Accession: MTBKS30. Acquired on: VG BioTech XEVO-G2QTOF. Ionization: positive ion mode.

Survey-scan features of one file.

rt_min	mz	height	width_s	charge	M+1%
10.98	315.206	2.3e2	6	-	-
10.98	633.418	2.1e2	5	-	-
10.98	281.293	1.9e2	9	-	-
10.98	711.379	1.8e2	9	-	-
10.98	179.068	1.6e2	10	-	-
10.98	182.983	1.5e2	6	-	-
10.98	767.498	1.2e2	8	-	-
10.99	237.224	2.9e2	6	-	-
10.99	482.400	2.0e2	9	-	-
10.99	254.155	2.0e2	3	-	-
10.99	503.342	1.9e2	7	-	-
10.99	171.138	1.8e2	10	-	-
10.99	411.211	1.5e2	5	-	-
10.99	269.244	1.5e2	7	-	-
10.99	655.392	1.2e2	9	-	-
11.01	187.126	3.4e2	16	-	-
11.01	136.018	2.1e2	8	-	-
11.01	102.091	1.6e2	7	-	-
11.01	195.124	1.2e2	14	-	-
11.01	359.225	1.2e2	6	-	-
11.02	235.178	3.5e2	6	-	-
11.02	459.303	3.1e2	5	-	-
11.02	268.081	2.8e2	13	-	-
11.02	136.021	2.7e2	9	-	-
11.02	158.115	2.2e2	6	-	-
11.02	207.156	1.9e2	10	-	-
11.02	279.157	1.6e2	9	-	-
11.02	199.204	1.5e2	6	-	-
11.02	928.256	1.3e2	6	-	-
11.05	226.175	3.4e2	7	-	-
11.05	511.270	1.4e2	10	-	-
11.05	151.093	1.4e2	15	-	-
11.05	191.964	1.3e2	7	-	-
11.05	381.166	1.2e2	6	-	-
11.05	195.139	1.2e2	8	-	-
11.07	200.167	2.8e2	10	-	-
11.07	335.204	2.7e2	7	-	-
11.07	549.173	1.5e2	4	-	-
11.07	511.261	1.4e2	8	-	-
11.08	251.185	3.4e2	4	-	-
11.08	391.283	3.2e2	18	-	-
11.08	279.098	1.7e2	6	-	-
11.08	349.179	1.5e2	21	-	-
11.08	185.116	1.4e2	9	-	-
11.09	611.319	3.3e2	8	-	-
11.09	100.073	1.6e2	7	-	-
11.11	236.142	2.4e2	9	-	-
11.11	142.096	2.1e2	9	-	-
11.11	377.238	1.7e2	13	-	-
11.11	109.102	1.5e2	5	-	-
11.12	109.099	1.7e2	8	-	-
11.12	409.191	1.2e2	8	-	-
11.13	297.240	2.7e2	7	-	-
11.13	226.191	2.0e2	4	-	-
11.13	577.207	2.0e2	6	-	-
11.13	293.208	1.9e2	6	-	-
11.13	509.189	1.1e2	6	-	-
11.14	459.314	2.1e2	7	-	-
11.14	399.196	1.9e2	22	-	-
11.14	231.094	1.7e2	5	-	-
11.14	354.404	1.7e2	12	-	-
11.14	129.110	1.4e2	13	-	-
11.15	171.152	3.8e2	2	-	-
11.15	279.240	2.3e2	9	-	-
11.15	367.188	2.2e2	15	-	-
11.15	186.983	1.4e2	9	-	-
11.15	130.123	1.4e2	14	-	-
11.15	564.404	1.3e2	8	-	-
11.16	335.199	2.5e2	4	-	-
11.16	181.124	2.4e2	13	-	-
11.16	170.096	2.3e2	22	-	-
11.16	397.165	2.3e2	4	-	-
11.16	100.077	2.0e2	5	-	-
11.16	235.142	1.3e2	5	-	-
11.19	236.183	1.3e2	5	-	-
11.20	112.086	2.6e2	36	-	-
11.20	367.194	2.2e2	3	-	-
11.20	293.214	2.1e2	18	-	-
11.20	367.181	1.5e2	4	-	-
11.20	561.375	1.1e2	6	-	-
11.21	270.281	2.9e2	7	-	-
11.21	605.393	2.8e2	4	-	-
11.21	289.139	2.4e2	9	-	-
11.21	100.074	2.2e2	14	-	-
11.21	365.173	1.7e2	7	-	-
11.21	590.252	1.6e2	12	-	-
11.21	172.114	1.6e2	8	-	-
11.21	70.063	1.5e2	5	-	-
11.21	142.101	1.4e2	12	-	-
11.21	158.150	1.2e2	4	-	-
11.21	429.300	1.1e2	6	-	-
11.22	181.120	2.8e2	8	-	-
11.22	501.104	2.0e2	4	-	-
11.22	70.067	1.7e2	4	-	-
11.23	599.426	2.5e2	4	-	-
11.23	241.159	2.0e2	4	-	-
11.23	566.152	2.0e2	4	-	-
11.23	661.411	1.4e2	10	-	-
11.23	649.432	1.2e2	5	-	-
11.24	299.201	3.9e2	4	-	-
11.24	207.159	3.0e2	21	-	-
11.24	473.324	1.5e2	9	-	-
11.24	321.141	1.2e2	6	-	-
11.25	200.164	3.2e2	15	-	-
11.25	385.271	2.7e2	4	-	-
11.25	207.162	2.2e2	8	-	-
11.25	102.132	2.0e2	4	-	-
11.25	277.101	1.1e2	13	-	-
11.26	235.181	3.3e2	12	-	-
11.26	565.149	2.4e2	6	-	-
11.26	335.188	2.2e2	5	-	-
11.26	189.957	1.7e2	7	-	-
11.27	509.200	1.1e2	10	-	-
11.27	59.061	1.1e2	16	-	-
11.28	236.141	2.7e2	6	-	-
11.28	143.126	1.8e2	8	-	-
11.28	198.145	1.3e2	10	-	-
11.30	339.350	4.0e2	8	-	-
11.30	599.407	2.7e2	5	-	-
11.30	140.105	1.2e2	3	-	-
11.30	311.125	1.1e2	6	-	-
11.33	610.179	1.5e2	7	-	-
11.33	371.261	1.4e2	8	-	-
11.33	511.255	1.3e2	4	-	-
11.33	369.202	1.3e2	6	-	-
11.33	591.382	1.2e2	12	-	-
11.34	202.178	4.0e2	15	-	-
11.34	146.976	3.3e2	8	-	-
11.34	235.177	2.2e2	12	-	-
11.34	399.182	1.6e2	7	-	-
11.34	234.959	1.4e2	12	-	-
11.34	256.263	1.4e2	6	-	-
11.34	251.179	1.3e2	10	-	-
11.35	129.113	2.0e2	5	-	-
11.35	236.963	1.9e2	18	-	-
11.35	427.159	1.6e2	6	-	-
11.35	333.164	1.6e2	8	-	-
11.35	353.201	1.5e2	10	-	-
11.36	235.181	2.6e2	4	-	-
11.36	525.219	2.6e2	11	-	-
11.36	234.968	2.0e2	4	-	-
11.36	337.208	1.9e2	3	-	-
11.36	184.131	1.8e2	10	-	-
11.36	233.070	1.1e2	10	-	-
11.37	233.079	2.8e2	13	-	-
11.37	347.184	1.6e2	4	-	-
11.37	321.135	1.6e2	11	-	-
11.37	251.193	1.3e2	2	-	-
11.37	189.961	1.2e2	8	-	-
11.38	124.085	3.6e2	19	-	-
11.38	236.148	1.9e2	6	-	-
11.38	187.131	1.7e2	5	-	-
11.38	269.288	1.1e2	3	-	-
11.38	139.989	1.1e2	13	-	-
11.39	171.146	3.5e2	8	-	-
11.39	399.190	3.2e2	3	-	-
11.39	646.258	2.6e2	3	-	-
11.39	114.092	1.1e2	11	-	-
11.40	102.070	1.1e2	5	-	-
11.41	645.242	3.3e2	5	-	-
11.41	202.181	3.1e2	11	-	-
11.41	254.150	2.4e2	6	-	-
11.41	384.341	1.9e2	5	-	-
11.41	633.104	1.3e2	9	-	-
11.41	611.180	1.2e2	6	-	-
11.41	345.034	1.2e2	5	-	-
11.42	365.171	3.3e2	4	-	-
11.42	143.123	3.1e2	6	-	-
11.42	632.119	1.4e2	9	-	-
11.42	191.961	1.1e2	5	-	-
11.42	103.954	1.1e2	10	-	-
11.45	349.174	3.9e2	8	-	-
11.45	277.105	1.6e2	8	-	-
11.45	123.054	1.1e2	9	-	-
11.47	479.828	4.0e2	6	-	-
11.47	289.136	3.1e2	10	-	-
11.47	525.228	2.6e2	7	1	32
11.47	363.159	1.3e2	7	-	-
11.48	986.638	3.4e2	5	-	-
11.48	985.625	3.3e2	9	-	-
11.48	565.148	2.8e2	4	-	-
11.48	471.313	2.5e2	5	-	-
11.48	1029.661	2.4e2	10	-	-
11.48	182.193	1.1e2	11	-	-
11.50	392.280	3.7e2	6	-	-
11.50	431.247	3.5e2	4	-	-
11.50	943.636	3.5e2	4	-	-
11.50	534.329	2.7e2	11	-	-
11.50	409.276	2.3e2	5	-	-
11.50	556.330	1.9e2	6	-	-
11.50	899.612	1.7e2	4	-	-
11.50	535.328	1.6e2	8	-	-
11.50	876.641	1.5e2	4	-	-
11.51	130.162	3.1e2	7	-	-
11.51	490.790	2.5e2	7	2	63
11.51	855.583	1.8e2	4	-	-
11.51	1029.700	1.1e2	7	-	-
11.53	810.541	3.9e2	9	-	-
11.53	986.659	3.0e2	5	-	-
11.53	468.274	2.7e2	11	-	-
11.53	371.312	2.5e2	5	-	-
11.53	354.407	2.3e2	9	-	-
11.53	876.664	2.3e2	8	-	-
11.53	832.635	2.0e2	7	-	-
11.53	112.017	1.6e2	7	-	-
11.53	184.986	1.6e2	13	-	-
11.53	493.329	1.5e2	8	-	-
11.54	722.478	3.7e2	5	-	-
11.54	656.521	3.2e2	7	-	-
11.54	766.498	2.6e2	7	-	-
11.54	170.093	2.2e2	20	-	-
11.54	363.153	1.7e2	9	-	-
11.54	279.098	1.4e2	9	-	-
11.54	811.555	1.2e2	7	-	-
11.54	534.835	1.2e2	6	-	-
11.54	788.623	1.1e2	10	-	-
11.55	656.532	3.6e2	8	-	-
11.55	855.562	2.2e2	9	-	-
11.55	788.599	2.0e2	4	-	-
11.55	337.217	1.2e2	11	-	-
11.55	459.307	1.2e2	11	-	-
11.55	546.397	1.1e2	8	-	-
11.59	722.501	3.5e2	7	-	-
11.59	546.378	2.5e2	4	-	-
11.59	547.378	2.3e2	5	-	-
11.59	468.284	1.6e2	7	-	-
11.59	943.612	1.1e2	4	-	-
11.60	349.187	3.1e2	12	-	-
11.60	634.448	3.1e2	6	1	61
11.60	524.460	2.4e2	4	-	-
11.60	502.346	2.3e2	6	-	-
11.60	811.526	1.3e2	9	-	-
11.60	189.960	1.3e2	5	-	-
11.60	279.090	1.1e2	15	-	-
11.61	765.540	3.8e2	3	-	-
11.61	545.399	3.2e2	7	-	-
11.61	525.460	1.4e2	6	-	-
11.61	700.576	1.3e2	6	-	-
11.61	853.592	2.6e2	5	-	-
11.61	480.430	1.7e2	6	-	-
11.61	191.964	1.4e2	6	-	-
11.61	281.247	1.1e2	4	-	-
11.62	335.199	4.0e2	2	-	-
11.62	501.846	2.2e2	5	-	-
11.62	590.408	2.1e2	4	-	-
11.62	524.455	2.0e2	2	-	-
11.62	187.125	1.9e2	15	-	-
11.62	142.096	1.4e2	13	-	-
11.62	202.185	1.2e2	8	-	-
11.63	898.581	2.5e2	5	-	-
11.63	234.963	2.4e2	11	-	-
11.63	367.176	1.6e2	8	-	-
11.63	102.073	1.6e2	4	-	-
11.63	337.206	1.5e2	6	-	-
11.63	414.313	1.5e2	2	-	-
11.64	130.158	3.7e2	27	-	-
11.64	363.159	3.2e2	2	-	-
11.65	233.082	3.2e2	11	-	-
11.65	534.321	2.5e2	4	-	-
11.65	143.123	1.7e2	12	-	-
11.65	236.959	1.6e2	3	-	-
11.66	233.077	2.2e2	9	-	-
11.66	612.497	1.2e2	4	-	-
11.66	345.040	1.1e2	7	-	-
11.67	501.346	2.2e2	2	-	-
11.67	100.075	2.0e2	6	-	-
11.67	809.561	1.8e2	6	-	-
11.67	512.294	1.7e2	5	-	-
11.67	189.957	1.4e2	9	-	-
11.67	187.122	1.3e2	3	-	-
11.67	485.330	1.2e2	4	-	-
11.67	413.290	1.2e2	6	-	-
11.67	235.136	1.1e2	3	-	-
11.68	501.833	2.6e2	3	-	-
11.68	122.922	1.9e2	2	-	-
11.68	139.915	1.5e2	7	-	-
11.68	568.466	1.1e2	6	-	-
11.69	854.552	2.1e2	6	-	-
11.69	102.092	1.8e2	5	-	-
11.69	368.189	1.3e2	6	-	-
11.69	428.992	1.2e2	6	-	-
11.70	413.171	1.8e2	8	-	-
11.70	369.206	1.7e2	5	-	-
11.70	385.127	1.2e2	5	-	-
11.70	115.087	1.2e2	7	-	-
11.70	427.160	1.1e2	5	-	-
11.73	231.099	2.6e2	12	-	-
11.73	415.185	1.8e2	8	-	-
11.73	200.169	1.4e2	7	-	-
11.74	458.273	2.7e2	7	-	-
11.74	235.184	2.4e2	7	-	-
11.74	279.091	1.7e2	6	-	-
11.74	381.159	1.5e2	4	-	-
11.74	425.156	1.3e2	9	-	-
11.74	353.208	3.0e2	22	-	-
11.74	365.162	2.9e2	4	-	-
11.74	354.410	2.3e2	6	-	-
11.74	363.151	1.9e2	5	-	-
11.74	234.956	1.4e2	6	-	-
11.74	399.211	1.1e2	6	-	-
11.74	102.089	1.1e2	11	-	-
11.75	153.134	3.5e2	6	-	-
11.75	240.154	2.8e2	4	-	-
11.76	198.151	1.1e2	10	-	-
11.77	365.172	3.8e2	4	-	-
11.77	153.142	3.2e2	6	-	-
11.77	251.190	1.5e2	4	-	-
11.78	202.179	3.0e2	9	-	-
11.78	187.128	2.7e2	4	-	-
11.78	191.959	1.5e2	10	-	-
11.78	490.280	1.4e2	5	-	-
11.78	337.209	1.4e2	7	-	-
11.78	413.182	1.2e2	3	-	-
11.78	501.364	1.1e2	5	-	-
11.79	236.146	2.5e2	8	-	-
11.79	170.098	1.8e2	3	-	-
11.79	207.158	1.6e2	4	-	-
11.79	149.024	1.5e2	7	-	-
11.79	139.914	1.4e2	3	-	-
11.80	136.024	3.2e2	3	-	-
11.80	279.102	1.5e2	6	-	-
11.80	397.169	1.4e2	3	-	-
11.80	471.281	1.4e2	8	-	-
11.80	129.064	1.3e2	8	-	-
11.80	429.255	1.2e2	3	-	-
11.80	433.331	1.1e2	3	-	-
11.81	365.165	3.1e2	3	-	-
11.81	143.126	1.9e2	13	-	-
11.81	815.500	1.7e2	5	-	-
11.81	814.513	1.6e2	8	-	-
11.81	334.050	1.3e2	5	-	-
11.81	490.791	1.1e2	4	-	-
11.81	88.075	1.1e2	7	-	-
11.82	281.295	1.3e2	10	-	-
11.82	415.193	1.2e2	6	-	-
11.82	114.093	1.1e2	8	-	-
11.82	383.184	1.1e2	8	-	-
11.83	235.180	2.8e2	5	-	-
11.83	112.087	2.6e2	7	-	-
11.83	747.415	1.4e2	4	-	-
11.83	182.192	1.1e2	13	-	-
11.86	240.160	3.3e2	20	-	-
11.87	365.172	3.3e2	8	-	-
11.87	353.201	1.9e2	8	-	-
11.87	202.183	1.7e2	6	-	-
11.87	792.561	1.1e2	6	-	-
11.88	225.170	3.6e2	13	-	-
11.88	570.843	1.9e2	8	-	-
11.88	493.850	1.8e2	4	-	-
11.88	422.304	1.6e2	7	-	-
11.90	351.201	2.6e2	8	-	-
11.91	1013.671	3.9e2	6	-	-
11.91	206.884	1.4e2	6	-	-
11.91	505.323	1.1e2	5	-	-
11.91	493.840	2.7e2	3	-	-
11.91	505.301	2.6e2	4	2	32
11.91	234.963	2.4e2	2	-	-
11.91	307.164	1.5e2	5	-	-
11.91	559.877	1.4e2	5	-	-
11.91	235.183	1.1e2	2	-	-
11.92	570.344	2.5e2	4	1	48
11.92	838.592	2.2e2	3	-	-
11.92	1057.700	1.7e2	2	-	-
11.92	969.695	1.4e2	3	-	-
11.92	413.174	1.4e2	7	-	-
11.92	883.613	1.2e2	10	-	-
11.93	969.655	3.8e2	12	-	-
11.93	482.792	2.0e2	5	-	-
11.93	337.221	1.6e2	3	-	-
11.93	158.123	1.5e2	10	-	-
11.93	383.188	1.2e2	9	-	-
11.93	321.138	1.1e2	6	-	-
11.93	853.572	1.1e2	6	-	-
11.93	254.160	1.1e2	4	-	-
11.93	615.425	1.1e2	3	-	-
11.94	254.153	3.6e2	13	-	-
11.94	882.595	3.0e2	8	-	-
11.94	592.356	1.4e2	2	-	-
11.94	275.121	1.3e2	4	-	-
11.94	971.666	1.2e2	3	-	-
11.95	926.629	3.0e2	10	-	-
11.95	1014.690	1.5e2	6	-	-
11.95	279.096	1.4e2	6	-	-
11.95	728.588	1.3e2	9	-	-
11.95	570.851	1.1e2	7	-	-
11.96	749.503	3.1e2	11	-	-
11.96	684.558	2.5e2	4	-	-
11.96	198.148	1.4e2	8	-	-
11.97	515.854	2.7e2	5	2	86
11.97	275.132	1.5e2	5	-	-
11.97	970.661	1.4e2	5	-	-
11.97	927.614	1.3e2	10	-	-
11.97	505.312	2.6e2	4	-	-
11.97	136.022	2.3e2	4	-	-
11.97	189.960	2.1e2	4	-	-
11.97	527.312	2.0e2	8	-	-
11.97	596.517	1.4e2	8	-	-
11.97	235.133	1.2e2	6	-	-
12.00	684.573	2.4e2	7	-	-
12.00	381.167	2.2e2	7	-	-
